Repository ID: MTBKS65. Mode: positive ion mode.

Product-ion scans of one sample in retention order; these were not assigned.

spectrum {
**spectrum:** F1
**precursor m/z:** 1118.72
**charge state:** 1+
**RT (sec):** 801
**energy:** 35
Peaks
667.41 [100.0]
}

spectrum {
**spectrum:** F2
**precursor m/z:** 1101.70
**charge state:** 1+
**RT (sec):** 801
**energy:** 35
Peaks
665.31 [100.0]
647.24 [28.5]
1083.65 [25.9]
1043.34 [19.4]
485.25 [15.2]
607.30 [12.5]
486.29 [7.2]
339.19 [6.9]
891.33 [6.3]
1073.48 [5.5]
892.30 [5.5]
504.19 [4.6]
970.57 [3.3]
745.32 [3.1]
372.23 [3.0]
988.35 [2.9]
598.32 [2.5]
514.21 [2.4]
536.25 [2.4]
632.09 [2.3]
874.56 [2.1]
391.31 [1.9]
619.15 [1.9]
833.28 [1.9]
834.43 [1.7]
875.47 [1.7]
637.14 [1.6]
730.55 [1.5]
873.44 [1.3]
357.13 [1.3]
712.59 [1.3]
922.41 [1.3]
367.14 [1.0]
}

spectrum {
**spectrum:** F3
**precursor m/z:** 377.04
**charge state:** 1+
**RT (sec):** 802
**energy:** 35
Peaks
308.95 [100.0]
308.00 [30.4]
}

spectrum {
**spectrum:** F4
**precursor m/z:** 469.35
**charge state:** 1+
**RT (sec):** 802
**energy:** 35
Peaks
363.04 [100.0]
306.07 [95.2]
451.12 [89.7]
411.83 [79.6]
427.67 [70.1]
433.16 [60.1]
335.97 [57.8]
410.13 [53.8]
350.20 [52.8]
381.10 [49.1]
287.77 [46.5]
307.00 [43.1]
405.46 [42.2]
451.72 [40.2]
355.93 [40.1]
248.89 [35.1]
362.44 [32.0]
354.96 [28.6]
171.16 [22.7]
394.19 [22.5]
340.00 [21.8]
442.84 [21.7]
227.39 [20.3]
187.38 [20.3]
450.50 [15.1]
453.79 [15.1]
176.13 [8.7]
}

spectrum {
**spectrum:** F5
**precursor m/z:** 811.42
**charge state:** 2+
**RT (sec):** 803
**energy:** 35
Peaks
736.73 [100.0]
680.49 [43.5]
737.47 [27.4]
788.54 [20.9]
1165.57 [17.4]
679.88 [16.6]
793.58 [12.7]
722.72 [12.0]
1164.53 [11.6]
666.59 [9.3]
1066.45 [7.3]
665.87 [6.9]
728.10 [6.1]
1222.56 [5.3]
1065.43 [4.5]
1166.51 [4.4]
1221.55 [3.7]
723.46 [3.6]
787.71 [3.1]
994.42 [2.9]
995.46 [2.9]
681.44 [2.8]
1223.55 [2.7]
801.76 [2.5]
308.24 [2.1]
794.58 [2.0]
714.04 [1.9]
439.43 [1.7]
538.38 [1.6]
456.21 [1.6]
609.31 [1.4]
996.56 [1.4]
682.34 [1.4]
1359.90 [1.3]
555.33 [1.1]
779.90 [1.1]
}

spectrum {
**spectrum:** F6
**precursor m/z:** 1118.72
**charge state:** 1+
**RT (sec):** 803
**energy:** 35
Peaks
665.31 [100.0]
943.34 [58.7]
1060.28 [26.3]
}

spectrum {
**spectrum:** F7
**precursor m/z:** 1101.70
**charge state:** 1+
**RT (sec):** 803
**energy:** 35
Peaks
665.23 [100.0]
647.27 [27.8]
1083.64 [26.5]
1043.35 [19.6]
485.27 [16.4]
607.28 [9.0]
486.34 [7.8]
891.30 [7.5]
892.30 [5.7]
339.30 [5.7]
504.37 [4.3]
988.57 [3.6]
970.63 [3.5]
745.42 [3.3]
632.41 [2.9]
391.35 [2.7]
357.20 [2.7]
1073.53 [2.6]
834.40 [2.5]
514.29 [2.4]
1082.90 [1.9]
873.26 [1.8]
372.21 [1.7]
536.32 [1.7]
619.50 [1.5]
833.16 [1.4]
859.41 [1.4]
874.14 [1.3]
616.44 [1.3]
637.41 [1.3]
598.36 [1.3]
778.25 [1.0]
}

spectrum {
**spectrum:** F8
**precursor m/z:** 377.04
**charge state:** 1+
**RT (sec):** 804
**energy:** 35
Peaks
309.02 [100.0]
308.01 [27.4]
}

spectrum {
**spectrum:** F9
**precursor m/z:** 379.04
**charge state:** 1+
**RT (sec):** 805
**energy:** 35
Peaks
311.02 [100.0]
310.04 [36.4]
}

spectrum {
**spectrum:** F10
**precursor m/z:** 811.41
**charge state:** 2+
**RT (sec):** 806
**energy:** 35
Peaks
737.06 [100.0]
736.35 [61.8]
680.07 [59.8]
1164.56 [18.2]
788.51 [17.3]
666.07 [15.7]
1165.54 [13.8]
793.61 [12.2]
787.83 [12.2]
723.05 [12.1]
1065.50 [10.1]
680.90 [9.9]
1222.62 [7.3]
1066.41 [7.2]
722.34 [7.2]
801.97 [7.1]
1221.55 [5.5]
727.72 [4.7]
1166.53 [4.5]
994.38 [4.2]
792.81 [3.6]
794.56 [3.5]
995.35 [3.4]
308.15 [3.2]
1067.45 [2.7]
667.09 [2.6]
1223.66 [2.5]
439.21 [2.4]
681.58 [2.4]
728.52 [2.2]
538.38 [2.0]
1137.72 [2.0]
456.15 [1.9]
789.46 [1.9]
1358.73 [1.8]
780.46 [1.6]
}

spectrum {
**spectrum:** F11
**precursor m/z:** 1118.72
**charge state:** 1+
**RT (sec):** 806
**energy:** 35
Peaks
667.28 [100.0]
}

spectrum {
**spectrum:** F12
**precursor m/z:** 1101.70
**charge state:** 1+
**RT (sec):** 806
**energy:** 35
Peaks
665.23 [100.0]
647.32 [25.3]
1083.62 [22.5]
1043.43 [19.4]
485.28 [17.5]
607.22 [9.0]
486.32 [8.8]
892.36 [6.7]
970.61 [5.2]
339.26 [5.1]
891.33 [4.8]
988.46 [3.8]
632.41 [3.0]
859.42 [2.9]
504.28 [2.6]
834.19 [2.5]
598.17 [2.5]
536.22 [2.4]
391.25 [2.4]
514.24 [2.2]
745.35 [2.1]
665.86 [1.9]
357.10 [1.7]
1073.60 [1.3]
875.28 [1.3]
619.40 [1.3]
998.44 [1.1]
422.13 [1.0]
}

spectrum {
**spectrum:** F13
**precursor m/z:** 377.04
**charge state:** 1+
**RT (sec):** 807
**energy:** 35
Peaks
308.96 [100.0]
308.00 [33.9]
}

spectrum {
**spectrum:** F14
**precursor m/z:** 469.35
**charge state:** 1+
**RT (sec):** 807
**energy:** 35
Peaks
451.14 [100.0]
426.63 [72.1]
421.46 [33.0]
403.20 [32.4]
427.80 [30.9]
445.14 [27.4]
423.18 [24.4]
433.17 [22.4]
462.52 [22.0]
341.45 [17.8]
306.87 [14.3]
452.19 [13.3]
448.81 [13.1]
161.02 [12.2]
315.09 [8.7]
424.00 [8.6]
349.41 [8.1]
352.17 [8.0]
276.18 [6.9]
308.50 [6.5]
424.83 [5.8]
454.14 [5.4]
332.99 [4.8]
397.11 [4.7]
310.17 [4.4]
283.20 [4.1]
373.26 [3.9]
289.94 [3.6]
339.86 [3.4]
351.00 [3.4]
267.78 [3.4]
365.86 [2.6]
}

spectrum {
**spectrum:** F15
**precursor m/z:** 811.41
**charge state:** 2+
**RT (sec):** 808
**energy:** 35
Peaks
736.66 [100.0]
680.14 [54.2]
737.43 [22.2]
1165.47 [16.6]
788.24 [16.3]
681.07 [13.6]
723.15 [12.8]
666.49 [11.2]
1164.49 [10.7]
793.67 [10.2]
789.00 [7.3]
1066.39 [6.5]
1222.56 [6.2]
1221.65 [5.6]
1166.52 [5.6]
728.05 [5.5]
665.71 [4.8]
722.46 [4.7]
1065.40 [3.7]
802.05 [3.2]
994.50 [3.0]
308.31 [2.6]
794.45 [2.6]
438.98 [2.5]
995.52 [2.3]
456.19 [2.2]
792.71 [2.2]
1359.67 [2.0]
780.64 [2.0]
538.26 [2.0]
1223.61 [1.6]
1067.52 [1.3]
421.21 [1.3]
779.96 [1.2]
728.98 [1.1]
555.31 [1.1]
}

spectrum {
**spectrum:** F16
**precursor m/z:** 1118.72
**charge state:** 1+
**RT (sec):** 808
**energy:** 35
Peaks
445.43 [100.0]
}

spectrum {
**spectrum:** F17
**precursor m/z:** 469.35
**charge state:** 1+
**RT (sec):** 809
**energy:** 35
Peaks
451.01 [100.0]
441.87 [50.9]
413.05 [34.4]
422.96 [30.9]
335.56 [30.3]
397.13 [29.2]
427.32 [21.9]
400.95 [21.8]
410.05 [21.0]
402.46 [18.1]
308.30 [15.1]
349.45 [13.2]
425.32 [13.2]
213.16 [11.6]
255.43 [10.6]
352.21 [8.3]
353.73 [8.1]
275.45 [7.2]
394.94 [6.9]
422.32 [6.2]
241.24 [6.2]
390.58 [5.8]
369.04 [5.4]
281.16 [4.7]
357.01 [4.6]
417.24 [4.3]
319.17 [3.9]
}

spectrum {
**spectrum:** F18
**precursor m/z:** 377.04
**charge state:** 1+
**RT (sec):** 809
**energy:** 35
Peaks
308.99 [100.0]
307.98 [29.7]
}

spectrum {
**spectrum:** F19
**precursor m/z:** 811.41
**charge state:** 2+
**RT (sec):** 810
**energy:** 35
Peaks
736.76 [100.0]
680.45 [46.3]
737.46 [29.7]
788.28 [16.1]
1165.62 [15.7]
1164.74 [13.1]
666.22 [11.7]
679.83 [10.4]
722.87 [10.1]
793.62 [9.9]
1222.57 [8.0]
789.11 [7.9]
1066.47 [5.9]
1166.57 [5.7]
1065.47 [5.6]
666.88 [5.4]
723.53 [4.4]
728.65 [4.1]
994.53 [3.6]
681.45 [3.5]
794.52 [3.4]
801.91 [2.9]
1067.55 [2.8]
1221.61 [2.7]
308.35 [2.7]
995.55 [2.3]
657.83 [2.3]
1223.54 [2.3]
439.35 [1.9]
780.67 [1.8]
456.21 [1.7]
727.73 [1.6]
582.95 [1.5]
626.43 [1.4]
440.29 [1.3]
764.27 [1.3]
}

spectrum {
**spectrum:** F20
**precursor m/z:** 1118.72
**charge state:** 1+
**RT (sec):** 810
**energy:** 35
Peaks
1022.15 [100.0]
}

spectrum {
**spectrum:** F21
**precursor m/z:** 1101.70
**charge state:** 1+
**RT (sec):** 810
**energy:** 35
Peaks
665.26 [100.0]
647.33 [32.9]
1083.69 [24.3]
485.30 [16.8]
1043.38 [16.0]
607.33 [10.4]
486.17 [7.8]
891.47 [6.7]
632.26 [4.8]
892.36 [4.7]
745.22 [4.1]
391.26 [4.1]
970.45 [4.0]
504.35 [3.7]
339.24 [3.6]
988.45 [3.3]
514.34 [3.0]
536.33 [2.5]
598.37 [2.4]
357.23 [1.9]
834.47 [1.8]
535.71 [1.7]
833.51 [1.7]
1073.52 [1.6]
455.90 [1.5]
874.54 [1.5]
619.43 [1.5]
873.37 [1.3]
372.19 [1.2]
1072.91 [1.1]
687.67 [1.1]
859.49 [1.1]
}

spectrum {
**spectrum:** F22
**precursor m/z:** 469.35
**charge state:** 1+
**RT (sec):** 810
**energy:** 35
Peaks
450.73 [100.0]
423.45 [66.0]
456.96 [46.0]
440.99 [37.3]
202.15 [26.8]
308.07 [26.0]
350.88 [23.5]
389.39 [22.1]
425.16 [18.3]
338.27 [17.7]
353.07 [14.4]
307.21 [13.1]
409.38 [12.6]
419.88 [12.3]
459.49 [11.3]
451.35 [10.1]
297.23 [9.6]
233.18 [9.6]
405.88 [9.5]
179.31 [9.2]
323.06 [8.6]
228.23 [8.4]
411.29 [7.4]
339.97 [6.9]
296.07 [6.8]
394.66 [6.6]
427.99 [6.0]
310.86 [4.3]
335.17 [3.8]
326.19 [3.5]
317.36 [3.4]
381.23 [2.9]
}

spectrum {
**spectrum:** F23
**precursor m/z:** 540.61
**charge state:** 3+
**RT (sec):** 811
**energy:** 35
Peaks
504.04 [100.0]
522.68 [94.0]
168.25 [70.7]
411.30 [67.9]
517.07 [63.5]
534.91 [58.6]
807.93 [40.2]
487.10 [32.3]
283.82 [32.1]
335.33 [30.7]
408.44 [30.0]
376.76 [28.9]
471.79 [26.0]
213.32 [25.7]
359.03 [25.5]
334.13 [24.7]
337.26 [23.0]
309.83 [22.9]
240.90 [22.3]
176.36 [22.3]
409.34 [21.1]
327.60 [20.3]
497.07 [19.0]
513.89 [18.2]
393.18 [17.9]
1112.38 [17.6]
378.27 [16.4]
538.01 [13.9]
325.96 [12.4]
500.09 [12.0]
524.27 [11.3]
308.18 [7.9]
443.09 [5.5]
460.80 [5.4]
}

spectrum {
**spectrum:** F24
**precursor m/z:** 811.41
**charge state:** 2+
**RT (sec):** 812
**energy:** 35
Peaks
736.97 [100.0]
680.19 [53.4]
736.32 [27.7]
1165.54 [19.2]
788.54 [18.6]
666.23 [16.8]
722.74 [13.8]
681.02 [13.0]
1164.50 [12.8]
1222.65 [9.0]
793.34 [6.8]
728.03 [6.0]
794.08 [5.8]
737.95 [5.0]
723.51 [4.8]
801.57 [4.8]
1066.58 [4.7]
1065.46 [4.5]
1166.53 [4.5]
994.52 [4.0]
1221.88 [3.5]
1223.59 [3.2]
787.88 [3.2]
308.21 [3.0]
456.19 [2.5]
438.92 [2.3]
802.35 [2.3]
728.87 [2.1]
995.48 [2.0]
764.80 [1.8]
667.02 [1.7]
671.73 [1.7]
682.77 [1.7]
658.00 [1.5]
780.49 [1.4]
290.15 [1.3]
}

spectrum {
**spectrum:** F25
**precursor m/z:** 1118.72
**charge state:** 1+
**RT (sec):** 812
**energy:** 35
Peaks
402.30 [100.0]
}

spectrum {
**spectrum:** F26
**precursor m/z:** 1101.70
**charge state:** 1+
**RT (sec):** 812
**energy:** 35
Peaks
665.22 [100.0]
647.21 [31.2]
1083.53 [30.2]
1043.47 [21.9]
485.24 [15.3]
891.42 [9.8]
607.24 [9.3]
970.54 [6.6]
486.11 [5.9]
892.40 [5.6]
988.25 [5.3]
339.17 [5.2]
391.36 [4.7]
504.27 [4.3]
1073.54 [3.3]
357.21 [2.9]
598.33 [2.8]
536.38 [2.5]
859.44 [2.4]
372.23 [2.0]
745.23 [2.0]
873.75 [1.9]
514.25 [1.7]
632.28 [1.7]
367.13 [1.3]
779.43 [1.2]
712.45 [1.2]
637.37 [1.1]
833.53 [1.1]
834.42 [1.1]
619.30 [1.1]
579.41 [1.0]
}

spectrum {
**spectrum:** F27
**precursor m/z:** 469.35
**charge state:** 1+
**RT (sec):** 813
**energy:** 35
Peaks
307.94 [100.0]
451.02 [77.1]
277.11 [72.8]
442.04 [66.8]
299.09 [53.2]
283.27 [47.2]
271.81 [40.3]
389.32 [35.5]
350.04 [33.6]
434.13 [32.7]
380.95 [30.5]
317.16 [30.3]
297.17 [28.5]
428.09 [26.9]
341.14 [26.8]
453.27 [26.0]
426.81 [25.9]
284.40 [24.0]
347.22 [20.8]
396.17 [19.4]
362.87 [14.6]
295.17 [11.7]
259.19 [10.9]
266.11 [9.4]
437.24 [8.0]
371.12 [4.9]
}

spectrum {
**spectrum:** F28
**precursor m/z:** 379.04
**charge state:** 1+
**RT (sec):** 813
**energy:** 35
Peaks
310.99 [100.0]
310.01 [33.6]
}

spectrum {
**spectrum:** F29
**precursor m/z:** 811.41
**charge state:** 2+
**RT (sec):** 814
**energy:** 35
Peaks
736.70 [100.0]
680.19 [51.2]
737.45 [23.2]
788.52 [15.6]
1164.54 [11.7]
1165.55 [10.8]
681.10 [9.9]
722.67 [9.9]
793.36 [9.0]
666.61 [8.0]
1222.50 [5.9]
787.88 [5.5]
1066.46 [5.5]
665.90 [5.1]
801.87 [4.9]
1065.46 [4.6]
1221.62 [4.4]
1166.59 [4.2]
794.05 [4.1]
723.55 [3.9]
994.44 [2.8]
728.22 [2.6]
995.47 [2.6]
1223.57 [2.4]
308.25 [2.4]
439.12 [2.3]
456.20 [2.0]
538.44 [1.9]
789.43 [1.9]
795.20 [1.9]
1359.74 [1.8]
727.59 [1.5]
781.40 [1.5]
780.42 [1.5]
671.55 [1.5]
1067.46 [1.3]
}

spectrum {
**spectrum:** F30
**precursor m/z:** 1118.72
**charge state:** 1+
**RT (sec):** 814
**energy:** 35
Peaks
1064.40 [100.0]
1100.87 [26.8]
}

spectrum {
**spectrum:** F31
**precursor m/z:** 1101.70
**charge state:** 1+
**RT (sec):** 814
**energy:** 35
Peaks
665.26 [100.0]
1083.55 [27.5]
647.28 [24.9]
485.28 [15.8]
1043.52 [15.4]
607.30 [7.0]
486.29 [6.9]
891.29 [6.3]
339.23 [5.7]
970.45 [5.6]
892.29 [5.1]
632.33 [4.1]
988.54 [4.0]
391.23 [3.7]
1073.48 [3.6]
504.24 [3.5]
598.49 [3.0]
745.22 [2.5]
875.43 [2.4]
514.25 [1.9]
372.34 [1.9]
637.28 [1.8]
833.51 [1.7]
357.23 [1.6]
535.25 [1.6]
619.30 [1.6]
1042.91 [1.6]
857.30 [1.5]
536.26 [1.3]
746.55 [1.1]
859.32 [1.1]
666.05 [1.0]
}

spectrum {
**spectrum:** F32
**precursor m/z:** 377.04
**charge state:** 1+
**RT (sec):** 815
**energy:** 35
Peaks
308.94 [100.0]
307.95 [31.5]
}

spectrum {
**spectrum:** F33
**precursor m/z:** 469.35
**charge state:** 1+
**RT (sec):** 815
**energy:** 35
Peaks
308.09 [100.0]
267.08 [33.8]
307.07 [32.4]
282.77 [32.2]
449.12 [30.4]
422.95 [28.0]
421.79 [27.5]
460.66 [27.5]
362.16 [23.4]
451.09 [22.6]
413.01 [19.6]
228.21 [18.6]
265.30 [18.6]
340.25 [17.4]
234.35 [15.1]
247.26 [14.3]
458.80 [13.8]
428.05 [13.6]
370.88 [13.4]
404.28 [12.2]
378.97 [11.3]
304.23 [10.6]
441.67 [10.2]
235.35 [9.0]
394.09 [8.6]
296.78 [8.6]
138.25 [7.8]
415.06 [6.6]
377.25 [5.4]
318.52 [5.0]
368.13 [4.6]
451.89 [4.2]
}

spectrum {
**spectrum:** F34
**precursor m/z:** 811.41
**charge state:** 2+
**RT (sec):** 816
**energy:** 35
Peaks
736.62 [100.0]
680.09 [50.7]
737.45 [19.2]
788.19 [19.0]
1164.56 [15.6]
666.14 [13.6]
1165.59 [13.0]
723.13 [8.7]
1065.50 [8.0]
793.65 [6.8]
1221.63 [6.3]
681.07 [5.7]
727.68 [5.6]
722.40 [5.4]
1166.55 [4.5]
1066.48 [4.1]
1222.64 [4.1]
802.13 [3.7]
789.06 [3.7]
792.91 [3.4]
994.46 [3.3]
995.52 [2.6]
308.19 [2.5]
801.44 [2.4]
666.89 [2.4]
439.28 [2.2]
671.22 [2.0]
728.40 [1.9]
456.24 [1.8]
794.54 [1.5]
780.51 [1.4]
609.34 [1.3]
1223.58 [1.3]
538.42 [1.2]
421.30 [1.1]
1359.69 [1.1]
}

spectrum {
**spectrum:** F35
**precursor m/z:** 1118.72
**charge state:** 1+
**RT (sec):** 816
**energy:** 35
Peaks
1060.41 [100.0]
667.38 [82.3]
932.46 [54.6]
872.34 [52.2]
}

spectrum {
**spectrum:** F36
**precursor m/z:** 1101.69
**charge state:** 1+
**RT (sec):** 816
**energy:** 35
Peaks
665.27 [100.0]
647.30 [27.4]
1083.64 [23.5]
1043.43 [20.3]
485.31 [16.3]
607.31 [10.7]
892.29 [8.5]
891.37 [7.5]
339.31 [5.9]
970.44 [4.7]
486.37 [3.9]
988.50 [3.8]
391.29 [3.7]
514.28 [3.4]
504.30 [3.4]
619.35 [2.9]
1073.32 [2.7]
875.38 [2.7]
745.31 [2.6]
598.44 [2.5]
536.04 [2.4]
632.37 [2.3]
311.22 [2.1]
859.37 [2.1]
834.35 [1.9]
357.21 [1.8]
372.17 [1.7]
1083.04 [1.5]
637.21 [1.5]
873.40 [1.4]
833.48 [1.0]
}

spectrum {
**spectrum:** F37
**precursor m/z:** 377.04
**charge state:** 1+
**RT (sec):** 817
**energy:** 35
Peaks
308.97 [100.0]
308.00 [32.3]
}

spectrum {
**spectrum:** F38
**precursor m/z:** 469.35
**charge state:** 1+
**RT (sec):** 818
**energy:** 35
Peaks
450.80 [100.0]
290.39 [32.4]
409.98 [23.9]
451.56 [22.9]
402.98 [21.6]
307.33 [19.7]
424.20 [17.8]
453.18 [17.0]
423.20 [16.8]
308.23 [11.2]
308.94 [11.2]
225.55 [10.4]
428.03 [9.7]
349.98 [9.4]
323.28 [7.9]
242.31 [7.2]
421.18 [7.0]
340.19 [6.2]
430.31 [5.5]
243.29 [4.8]
370.54 [4.0]
312.05 [3.5]
232.72 [3.3]
365.42 [3.1]
281.11 [2.5]
399.96 [2.5]
454.26 [2.3]
}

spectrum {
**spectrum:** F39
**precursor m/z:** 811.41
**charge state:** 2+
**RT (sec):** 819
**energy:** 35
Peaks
736.63 [100.0]
680.50 [33.5]
788.12 [19.6]
737.42 [19.3]
679.74 [19.2]
1164.54 [16.1]
722.66 [14.0]
666.04 [10.9]
1165.54 [9.9]
1065.51 [7.3]
1221.59 [6.2]
793.14 [6.1]
1066.48 [6.0]
794.03 [6.0]
1222.55 [5.9]
789.00 [5.8]
727.78 [4.3]
1166.57 [4.0]
801.77 [4.0]
666.92 [4.0]
994.51 [3.7]
723.57 [3.5]
995.47 [2.8]
538.28 [2.7]
308.29 [2.4]
681.43 [2.3]
1223.53 [2.0]
456.22 [1.6]
609.34 [1.5]
1359.64 [1.4]
728.57 [1.3]
421.24 [1.3]
780.12 [1.3]
626.27 [1.2]
1067.48 [1.2]
439.15 [1.2]
}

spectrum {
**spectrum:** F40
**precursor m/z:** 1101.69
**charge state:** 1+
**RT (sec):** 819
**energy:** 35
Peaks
665.23 [100.0]
647.25 [30.4]
1083.60 [26.7]
1043.46 [19.2]
485.29 [19.1]
486.23 [8.8]
339.24 [7.3]
607.33 [7.0]
892.43 [6.5]
970.42 [6.4]
632.30 [6.4]
504.17 [4.8]
891.34 [4.5]
988.38 [4.0]
745.28 [3.4]
833.69 [3.0]
391.33 [2.8]
1073.57 [2.7]
514.21 [2.6]
372.18 [2.5]
598.25 [2.5]
536.27 [2.3]
730.31 [1.6]
834.46 [1.4]
875.38 [1.3]
712.56 [1.2]
859.35 [1.1]
311.14 [1.0]
}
